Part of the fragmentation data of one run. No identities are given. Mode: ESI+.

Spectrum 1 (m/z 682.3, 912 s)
               Ion m/z Relative intensity (%)
                 601.0                     12
                 602.0                     25
                 646.2                     31
                 664.2                    100

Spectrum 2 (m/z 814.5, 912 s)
               Ion m/z Relative intensity (%)
                 352.2                      4
                 380.0                     11
                 421.2                     85
                 422.2                     15
                 593.4                     14
                 594.5                      5
                 596.3                      9
                 614.2                     11
                 621.3                    100
                 622.3                     23
                 639.5                     21
                 640.5                      5
                 708.5                      6
                 781.2                      3
                 796.2                     22
                 797.5                      4

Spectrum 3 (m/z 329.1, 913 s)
               Ion m/z Relative intensity (%)
                 145.1                     12
                 162.9                      9
                 175.0                     17
                 183.1                      9
                 197.9                     11
                 205.1                      8
                 206.1                      9
                 229.2                     10
                 250.9                     28
                 252.6                     19
                 275.1                     24
                 280.4                      8
                 293.0                     43
                 297.3                     11
                 300.4                     52
                 301.2                     10
                 311.1                    100
                 315.1                     15

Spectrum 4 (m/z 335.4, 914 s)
               Ion m/z Relative intensity (%)
                 190.9                      7
                 195.1                      9
                 206.1                      4
                 219.1                    100
                 221.0                     47
                 235.0                     28
                 237.0                     15
                 251.0                     19
                 281.3                      4
                 289.2                     12
                 299.1                      6
                 303.2                      3
                 317.1                     48
                 318.1                      4
                 325.9                      6

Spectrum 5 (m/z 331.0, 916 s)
               Ion m/z Relative intensity (%)
                 204.9                     19
                 234.5                     16
                 239.2                     26
                 244.2                     16
                 253.0                     19
                 254.9                     21
                 259.1                     20
                 260.7                     25
                 273.1                     33
                 275.4                     16
                 281.0                     26
                 286.6                     15
                 292.4                     18
                 299.1                     53
                 306.5                     23
                 312.5                     25
                 313.2                    100
                 316.9                     20

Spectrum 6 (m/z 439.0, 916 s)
               Ion m/z Relative intensity (%)
                 187.0                      9
                 193.1                      7
                 197.1                     50
                 221.1                    100
                 239.2                      9
                 301.0                      8
                 319.2                     76
                 339.3                      7
                 346.2                     10
                 356.8                     14
                 357.4                     14
                 381.2                     12
                 386.2                      7
                 403.2                      9
                 420.3                     23
                 421.2                     62
                 429.0                     10
                 429.7                      7

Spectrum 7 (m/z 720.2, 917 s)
               Ion m/z Relative intensity (%)
                 563.3                     12
                 581.2                     62
                 599.2                    100
                 683.2                      5
                 684.1                      7
                 702.1                     35

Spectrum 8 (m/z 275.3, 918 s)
               Ion m/z Relative intensity (%)
                 145.0                      7
                 146.9                      5
                 158.9                      7
                 161.1                      5
                 169.1                     11
                 173.1                     13
                 183.1                     13
                 187.0                     19
                 191.1                      5
                 197.0                      5
                 201.1                     11
                 205.0                     11
                 213.3                      7
                 215.0                     15
                 219.0                     13
                 229.0                     13
                 239.1                     32
                 257.1                    100

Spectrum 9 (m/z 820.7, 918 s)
               Ion m/z Relative intensity (%)
                 398.3                     15
                 473.2                     43
                 474.3                     33
                 487.1                     17
                 490.2                     16
                 549.3                     74
                 581.2                     56
                 662.0                     16
                 690.4                     27
                 704.4                     52
                 736.5                     23
                 749.3                     22
                 762.3                     14
                 763.3                     40
                 783.3                     19
                 784.4                     17
                 802.1                     33
                 803.5                    100

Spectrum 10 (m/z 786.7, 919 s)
               Ion m/z Relative intensity (%)
                 375.0                      6
                 559.1                     45
                 560.1                     85
                 659.3                      4
                 688.2                      4
                 750.6                      3
                 753.6                     16
                 754.5                    100
                 766.0                      4
                 768.3                      5

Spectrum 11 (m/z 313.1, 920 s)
               Ion m/z Relative intensity (%)
                  90.9                      8
                 144.9                      7
                 149.0                     52
                 164.9                     12
                 174.0                      9
                 181.1                      6
                 193.0                      8
                 204.6                    100
                 215.1                     15
                 237.2                      7
                 238.1                     11
                 238.9                      9
                 257.3                     14
                 275.1                     49
                 277.2                     17
                 281.1                     12
                 284.9                      7
                 295.1                     79

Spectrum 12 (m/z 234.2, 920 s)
               Ion m/z Relative intensity (%)
                  76.8                     16
                  81.0                     14
                 104.8                    100
                 123.1                     10
                 125.0                     13
                 137.8                      9
                 163.2                     18
                 170.0                     20
                 174.3                     15
                 175.2                     13
                 203.9                     19
                 204.9                     14
                 210.5                     19
                 213.8                      9
                 216.0                     16
                 217.9                     10
                 219.0                     54
                 231.0                     52

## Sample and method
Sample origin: Hyalidium penicilliforme
MS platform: LTQ Advantage Max spectrometer
Study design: Cyanobacterial strains identified as Hyalidium penicilliforme were profiled by mass spectrometry, apparently for molecular networking.
Method: LTQ Advantage Max
Dataset: Cyanobacteria, Hyalidium penicilliforme
